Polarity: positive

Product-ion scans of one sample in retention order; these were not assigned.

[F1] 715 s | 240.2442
89.937 28
124.951 24
128.035 23
128.064 23
128.986 24
136.949 23
140.944 23
149.985 23
152.067 24
153.959 27
156.067 27
159.968 100
171.100 24
180.984 29
191.932 25
205.980 25
225.045 34
237.025 28

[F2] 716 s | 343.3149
98.061 5
158.931 5
160.074 7
185.992 6
186.102 5
201.089 7
227.152 5
240.234 100
240.257 16
241.239 29
241.253 9
252.123 6
287.879 6
303.168 6
316.040 6
324.883 6
327.055 8
327.204 6

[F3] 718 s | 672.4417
118.088 31
143.029 15
205.121 9
267.205 8
301.100 13
302.105 11
319.108 15
488.264 11
595.394 10
610.409 58
611.400 16
611.419 17
612.408 9
628.375 12
628.419 100
628.480 10
629.415 55
629.423 56

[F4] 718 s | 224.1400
79.055 23
84.961 8
91.055 71
92.060 13
93.070 43
93.080 16
94.079 14
103.055 27
107.050 12
121.066 56
122.071 9
132.968 9
151.023 8
161.051 9
165.056 100
165.072 17
205.155 9
206.076 8

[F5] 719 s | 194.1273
78.041 7
89.039 15
92.058 8
95.087 8
105.072 19
106.072 10
107.049 45
108.055 20
119.959 7
133.064 28
135.045 100
136.041 11
138.068 8
159.989 7
166.978 7
166.988 8
167.970 14
188.917 7

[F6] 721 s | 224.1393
91.054 49
92.059 22
93.070 73
100.117 8
119.047 13
119.056 8
121.065 57
149.024 13
150.980 8
161.972 9
163.043 13
163.076 10
165.055 100
165.096 8
177.001 8
177.986 8
192.108 9
195.096 11

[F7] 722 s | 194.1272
76.927 6
90.913 7
94.901 7
95.047 9
104.963 7
105.072 15
107.049 29
108.051 7
122.037 6
123.974 9
131.976 7
133.067 35
135.046 100
135.069 8
138.069 13
149.966 7
171.948 9
175.065 6

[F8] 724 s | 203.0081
75.951 22
84.961 100
98.975 23
108.962 26
113.965 22
114.949 26
114.965 48
116.969 25
118.942 23
125.959 26
132.971 75
148.964 56
149.986 44
159.979 30
160.968 34
174.986 24
176.994 25
179.968 25

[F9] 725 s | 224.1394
84.961 9
89.040 7
91.054 69
93.071 74
93.081 12
102.046 7
119.052 26
121.053 7
121.067 34
144.132 8
165.057 100
165.074 16
166.057 16
171.013 6
182.915 8
185.043 7
193.924 7
215.990 11

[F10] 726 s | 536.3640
86.094 3
98.983 3
104.107 14
124.999 4
184.075 84
184.108 4
185.077 9
494.009 2
518.285 3
518.329 100
518.369 8
518.426 4
518.463 2
518.810 2
519.331 23
519.376 2
520.335 8
534.332 3

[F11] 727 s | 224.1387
77.037 5
91.054 32
93.071 15
94.074 8
103.055 9
107.052 5
121.065 27
135.046 6
148.963 9
149.023 6
164.045 5
165.056 100
166.057 13
174.998 5
177.981 5
179.125 5
187.963 5
200.984 5

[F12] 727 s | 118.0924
90.951 51
93.955 42
105.036 100
106.980 73
111.967 44
113.844 24
115.961 78
